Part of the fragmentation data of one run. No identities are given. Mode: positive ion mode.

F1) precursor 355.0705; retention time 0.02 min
Mass: 73.0467 91.0570 93.9697 109.0673 114.0729 245.0302 268.9773 285.0094 286.9882 303.0203 355.0693
abundance: 79 999 41 41 66 42 322 812 280 611 729

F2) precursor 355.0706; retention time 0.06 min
Mass: 73.0472 91.0571 109.0681 114.0739 268.9781 285.0091 286.9892 303.0198 305.0005 355.0693
abundance: 67 999 57 65 324 660 235 514 83 800

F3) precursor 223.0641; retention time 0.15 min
Mass: 60.9260 85.0521 93.9608 173.8346 174.1673 223.0633
abundance: 181 183 170 164 199 999

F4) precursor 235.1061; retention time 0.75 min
Mass: 111.0534 113.9635 131.9741 151.0388 154.9902 207.0311 211.9009 224.9283 229.9263 235.1059
abundance: 177 102 162 467 25 31 21 25 79 999

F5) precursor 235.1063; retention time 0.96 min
Mass: 111.0533 113.9633 131.9740 151.0388 207.0310 207.0541 211.9304 224.9279 229.9262 235.1058
abundance: 164 76 153 472 67 104 20 20 39 999

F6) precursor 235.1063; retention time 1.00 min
Mass: 111.0534 113.9635 131.9740 151.0388 163.0278 207.0321 207.0539 225.0642 229.9261 235.1060
abundance: 172 83 134 470 21 81 154 22 51 999

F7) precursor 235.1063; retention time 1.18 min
Mass: 111.0534 113.9633 131.9741 151.0389 207.0319 207.0537 229.9265 235.1062
abundance: 154 56 102 458 20 20 54 999

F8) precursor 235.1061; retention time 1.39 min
Mass: 111.0533 113.9634 131.9740 151.0387 207.0314 224.9263 229.9266 235.1058
abundance: 175 62 105 472 24 19 58 999

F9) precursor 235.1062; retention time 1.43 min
Mass: 111.0534 113.9636 131.9742 151.0388 207.0315 224.9271 229.9268 235.1059
abundance: 161 47 91 491 28 31 45 999

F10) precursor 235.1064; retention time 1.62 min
Mass: 111.0534 113.9631 131.9742 148.9898 151.0389 207.0316 207.0536 224.9276 229.9268 235.1060
abundance: 158 49 91 23 498 53 24 23 44 999

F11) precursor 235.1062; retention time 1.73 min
Mass: 111.0533 113.9635 131.9743 148.9889 151.0388 207.0308 207.0530 224.9258 229.9265 235.1059
abundance: 152 47 62 32 462 69 24 26 39 999

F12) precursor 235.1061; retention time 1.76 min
Mass: 111.0534 113.9636 131.9741 148.9891 151.0389 205.0159 207.0314 207.0534 224.9278 229.9269 235.1061
abundance: 185 37 71 29 490 24 82 22 23 40 999

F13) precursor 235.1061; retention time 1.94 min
Mass: 111.0533 113.9634 131.9740 151.0388 207.0296 207.0531 224.9263 229.9269 235.1059
abundance: 180 32 61 468 25 21 19 51 999

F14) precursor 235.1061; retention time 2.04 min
Mass: 111.0533 113.9632 131.9741 151.0387 207.0314 207.0538 229.9270 235.1059
abundance: 149 35 42 512 58 22 42 999

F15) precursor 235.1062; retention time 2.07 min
Mass: 111.0533 113.9629 131.9740 151.0388 207.0307 224.9259 229.9266 235.1060
abundance: 184 33 62 488 62 24 45 999

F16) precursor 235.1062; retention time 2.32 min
Mass: 111.0534 113.9636 131.9740 151.0389 207.0320 229.9282 235.1062
abundance: 167 31 54 492 30 27 999

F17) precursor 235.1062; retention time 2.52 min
Mass: 111.0533 113.9635 131.9738 151.0387 207.0301 207.0545 224.9280 229.9284 235.1059
abundance: 143 34 65 458 42 24 23 30 999

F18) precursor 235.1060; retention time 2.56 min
Mass: 111.0533 113.9634 131.9740 151.0387 207.0309 224.9267 229.9266 235.1059
abundance: 164 21 67 499 41 22 41 999

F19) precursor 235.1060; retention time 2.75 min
Mass: 111.0532 113.9638 131.9740 151.0387 207.0316 207.0537 224.9278 229.9266 235.1058
abundance: 169 23 40 437 23 22 27 37 999

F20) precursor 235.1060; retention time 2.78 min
Mass: 111.0532 113.9636 131.9736 151.0387 207.0316 207.0532 229.9279 235.1059
abundance: 171 38 43 518 24 24 34 999

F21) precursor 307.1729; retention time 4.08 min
Mass: 185.1362 186.1396 307.1728
abundance: 999 69 827

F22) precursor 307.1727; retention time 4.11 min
Mass: 185.1363 186.1396 307.1729
abundance: 999 80 743

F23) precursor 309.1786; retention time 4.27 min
Mass: 185.1360 186.1394 187.1416 251.0891 251.1262 309.1783
abundance: 239 337 324 14 14 999

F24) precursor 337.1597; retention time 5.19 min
Mass: 122.9493 123.0421 123.0805 125.0206 182.8355 223.0937 235.1316 237.1088 249.1095 249.1459 275.1613 277.1418 279.0810 279.1203 279.1556 291.1580 319.1520 337.1620
abundance: 18 21 19 47 18 129 18 26 25 274 69 61 27 61 115 37 62 999

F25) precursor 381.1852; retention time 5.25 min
Mass: 123.0415 137.0569 161.0929 179.1041 181.0827 191.0665 193.1191 195.0992 207.0987 209.0780 223.0943 249.1083 267.1201 281.1368 293.1729 321.1671 323.1454 381.1875
abundance: 151 140 44 110 135 70 69 87 44 576 115 41 464 85 90 98 167 999

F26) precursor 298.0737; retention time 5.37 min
Mass: 239.0361 257.0465 275.0573 293.0678 298.0737
abundance: 46 104 999 160 57

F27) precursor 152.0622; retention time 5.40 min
Mass: 103.0540 104.0574 128.0575 145.0648 146.0681 152.0620
abundance: 11 8 10 21 23 999

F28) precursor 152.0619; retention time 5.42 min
Mass: 145.0647 150.0465 152.0620
abundance: 9 14 999

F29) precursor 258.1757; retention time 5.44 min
Mass: 152.0591 167.0845 168.0886 169.0920
abundance: 46 396 812 999

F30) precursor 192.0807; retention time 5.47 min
Mass: 63.0097 64.0590 111.8986 152.9311 167.9770 168.9458 168.9772 169.0647 192.0801
abundance: 34 39 39 39 45 289 193 190 999

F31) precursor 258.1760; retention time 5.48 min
Mass: 74.0533 78.0423 78.9086 84.8917 86.9572 104.0683 133.0802 161.0673 167.0854 168.0890 169.0921 188.1511 194.1829 214.8241 225.2141 255.9311
abundance: 58 64 57 58 67 64 64 60 384 796 999 63 64 55 59 65

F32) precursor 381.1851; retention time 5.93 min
Mass: 51.8994 115.9173 123.0421 181.0860 195.0994 209.0785 228.9302 233.1536 237.1111 251.0883 267.1229 281.1371 293.1709 321.1333 321.1690 323.1469 366.3711 381.1880
abundance: 24 24 75 54 299 547 28 36 44 29 55 73 145 65 135 166 27 999

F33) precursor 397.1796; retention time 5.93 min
Mass: 81.8846 121.0617 123.0410 136.0721 137.0571 179.1037 193.0823 204.1810 207.0989 209.0785 249.7962 267.1201 279.7415 323.1447 337.1598 339.1381 355.0508 397.1776
abundance: 54 90 140 51 309 107 84 49 556 455 51 999 49 146 52 86 52 297

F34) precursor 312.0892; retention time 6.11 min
Mass: 215.0366 253.0527 271.0629 289.0733 307.0840 312.0877
abundance: 53 92 174 999 264 66

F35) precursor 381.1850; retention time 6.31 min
Mass: 123.0421 163.0732 177.0881 179.1042 193.0845 209.0783 221.1152 223.0940 233.1511 263.1276 275.1633 293.1729 303.1579 307.1512 321.1671 323.1465 363.1775 381.1874
abundance: 36 39 75 717 36 827 39 714 280 35 44 61 49 126 307 69 46 999

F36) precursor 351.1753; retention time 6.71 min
Mass: 123.0417 179.0673 193.0832 235.0940 237.1096 251.1256 263.1970 291.1564 293.1357 293.1700 351.1778
abundance: 49 19 26 23 26 77 24 78 462 40 999

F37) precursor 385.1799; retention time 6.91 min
Mass: 121.0624 123.0416 137.0572 165.0519 166.2003 179.0687 179.1040 181.0840 183.0620 196.0704 197.0788 237.1083 239.0880 255.1201 282.2434 293.1735 311.1463 385.1820
abundance: 136 350 642 56 56 101 99 122 229 99 261 70 70 999 74 68 178 330

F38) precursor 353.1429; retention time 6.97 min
Mass: 59.9752 65.9959 123.0409 125.8777 125.9149 174.1978 181.0832 195.0988 223.0929 235.1288 237.1086 277.1384 285.9974 293.1738 294.0768 295.1509 335.1807 353.1437
abundance: 7 7 24 11 7 9 53 36 9 8 15 18 8 9 7 126 19 999

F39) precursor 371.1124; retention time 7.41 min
Mass: 57.0368 77.0527 171.1385 172.0761 185.1340 218.9936 243.0448 243.0676 256.9748 260.1983 261.0780 266.0854 309.1130 324.9132 327.1246 335.0953 353.1046 371.1155
abundance: 46 50 48 49 48 53 56 999 48 48 380 55 51 49 82 56 360 401

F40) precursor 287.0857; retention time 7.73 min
Mass: 58.9634 100.0749 106.9200 125.0916 128.9023 146.0849 163.0720 169.0572 177.0667 181.9444 187.0084 207.8853 221.1566 225.8952 253.8896 263.8744 281.8844 287.0853
abundance: 40 118 34 35 43 36 36 40 136 38 92 39 35 134 110 88 112 999

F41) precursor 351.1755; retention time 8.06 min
Mass: 69.9360 85.0003 123.0412 123.0801 159.7973 178.1470 243.2048 246.1116 251.7247 291.1560 293.1351 293.1713 351.1760
abundance: 65 58 124 119 64 65 70 78 66 137 119 194 999

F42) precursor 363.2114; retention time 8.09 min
Mass: 234.9753 275.1976 301.2129 305.2075 317.2098 345.2030 363.2132
abundance: 36 448 186 78 32 271 999

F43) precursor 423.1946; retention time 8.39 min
Mass: 52.9440 66.9683 123.0412 137.0573 137.1752 145.9853 179.0675 195.0992 233.1147 237.1089 251.1245 268.7515 293.1367 321.3438 326.3182 363.1756 365.1942 423.1932
abundance: 42 44 126 50 61 51 127 84 79 47 89 42 208 42 44 49 107 999

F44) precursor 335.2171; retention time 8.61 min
Mass: 66.8894 144.9097 153.9551 156.8686 196.0201 215.0520 245.0621 247.2031 273.2177 275.0731 275.1610 277.1413 277.1778 283.1796 289.2141 305.0845 317.2084 335.2194
abundance: 17 26 21 17 19 34 71 252 99 83 26 52 21 17 36 106 262 999

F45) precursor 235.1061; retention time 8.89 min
Mass: 111.0534 151.0388 152.0421 235.1058
abundance: 220 520 27 999

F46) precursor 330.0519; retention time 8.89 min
Mass: 289.0240 307.0357 308.0383 325.0462 326.0489 330.0513
abundance: 41 999 89 779 71 164

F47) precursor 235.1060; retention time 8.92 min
Mass: 111.0534 151.0388 235.1058
abundance: 166 452 999

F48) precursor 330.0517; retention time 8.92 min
Mass: 307.0352 325.0458 330.0511
abundance: 622 999 138

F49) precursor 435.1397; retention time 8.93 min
Mass: 369.0812 389.1071 394.1106 407.1180 412.1231 430.1339 435.1399
abundance: 107 235 57 999 580 472 71

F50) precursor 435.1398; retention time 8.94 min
Mass: 369.0815 389.1071 394.1114 407.1183 412.1234 430.1342 435.1390
abundance: 101 214 67 999 508 450 63

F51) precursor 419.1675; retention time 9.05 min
Mass: 55.9543 58.9325 75.8901 89.0701 108.9983 116.1554 139.8673 144.1179 237.2426 334.9799 361.2342
abundance: 184 187 146 157 162 190 177 174 180 170 999

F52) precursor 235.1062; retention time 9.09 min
Mass: 111.0534 151.0389 235.1060
abundance: 159 445 999

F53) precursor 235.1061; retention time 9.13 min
Mass: 111.0534 151.0389 235.1059
abundance: 167 455 999

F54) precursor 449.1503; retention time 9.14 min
Mass: 78.0858 123.0408 193.0824 208.8938 210.7957 247.1656 335.1812 383.1005 385.1161 389.2277 391.2434 397.4116 403.1233 408.1250 421.1342 426.1391 444.1500 449.1516
abundance: 44 62 56 41 40 61 59 146 42 104 45 41 234 90 999 665 763 125

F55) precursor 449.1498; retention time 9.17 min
Mass: 193.0834 202.0275 255.2991 284.9334 335.1832 383.0985 389.2267 391.2461 403.1245 408.1278 421.1337 426.1396 444.1495 449.1529
abundance: 72 45 43 41 73 143 73 74 288 136 986 999 961 145

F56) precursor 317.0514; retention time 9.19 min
Mass: 98.9362 99.9384 103.9029 159.0648 202.1620 215.0398 217.1067 220.1261 258.0459 270.8598 302.0303 317.0533
abundance: 6 8 7 19 7 7 22 29 7 12 8 999

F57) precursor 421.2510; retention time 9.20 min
Mass: 86.9101 87.0742 126.0524 173.1616 202.1641 249.1824 259.7251 296.2901 307.2239 308.0986 318.2760 321.2382 361.1991 361.2345 363.2508 363.3344 403.2420 421.2542
abundance: 49 40 88 37 38 99 36 59 80 39 162 57 34 57 96 256 106 999

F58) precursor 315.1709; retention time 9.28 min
Mass: 114.9612 153.1023 154.1084 155.1121 170.0856 171.0892 186.1648 315.1708
abundance: 45 45 524 39 952 70 43 999

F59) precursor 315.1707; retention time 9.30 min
Mass: 114.9613 153.1024 154.1086 155.1122 170.0858 171.0893 186.1650 315.1711
abundance: 34 37 421 33 798 62 37 999

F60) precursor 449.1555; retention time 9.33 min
Mass: 383.0970 403.1225 408.1270 421.1339 426.1390 444.1497 449.1543
abundance: 66 215 110 857 999 794 118

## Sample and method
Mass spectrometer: LTQ Orbitrap Elite
Study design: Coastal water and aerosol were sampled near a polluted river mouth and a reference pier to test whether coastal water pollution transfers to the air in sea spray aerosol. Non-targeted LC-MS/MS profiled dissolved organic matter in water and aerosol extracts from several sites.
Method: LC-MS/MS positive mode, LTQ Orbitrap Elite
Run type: blank
Dataset: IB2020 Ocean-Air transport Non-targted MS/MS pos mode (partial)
